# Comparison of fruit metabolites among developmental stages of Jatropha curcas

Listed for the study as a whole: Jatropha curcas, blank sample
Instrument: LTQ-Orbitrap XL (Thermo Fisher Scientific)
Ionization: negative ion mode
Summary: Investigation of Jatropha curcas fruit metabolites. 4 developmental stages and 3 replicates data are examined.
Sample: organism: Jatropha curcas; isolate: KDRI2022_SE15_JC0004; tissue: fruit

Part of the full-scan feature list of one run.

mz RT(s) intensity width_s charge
509.039 1204 1.4e5 9 -
585.016 1204 1.4e5 22 -
208.063 1204 1.1e5 19 -
484.038 1206 6.7e5 20 2
433.207 1206 4.2e5 9 -
1153.258 1206 2.8e5 13 1
987.093 1206 2.4e5 25 1
355.103 1206 2.1e5 11 -
960.076 1206 1.3e5 18 1
698.074 1206 1.3e5 7 -
719.149 1206 9.8e4 11 2
1319.195 1206 8.2e4 14 -
933.060 1207 4.0e5 20 1
385.113 1207 3.3e5 9 -
173.045 1207 2.9e5 9 -
686.201 1207 1.6e5 11 1
1005.059 1207 1.1e5 20 -
431.118 1207 1.0e5 7 -
573.181 1207 8.0e4 9 -
969.584 1207 7.4e4 11 -
257.139 1209 1.5e5 11 -
895.307 1209 1.3e5 7 -
667.280 1209 9.7e4 7 -
1013.072 1209 9.7e4 15 -
864.690 1209 9.0e4 15 -
416.089 1209 7.5e4 45 -
888.320 1211 4.2e5 9 1
575.188 1211 3.4e5 9 -
759.180 1211 2.7e5 9 1
801.077 1211 2.5e5 15 1
165.019 1211 2.1e5 11 -
393.045 1211 1.7e5 11 2
891.347 1211 1.6e5 7 -
700.237 1211 1.4e5 11 -
1318.191 1211 1.1e5 24 -
577.185 1211 9.9e4 18 -
491.191 1211 9.7e4 7 -
602.207 1211 9.3e4 7 -
365.181 1213 2.2e5 9 -
720.156 1213 2.1e5 11 2
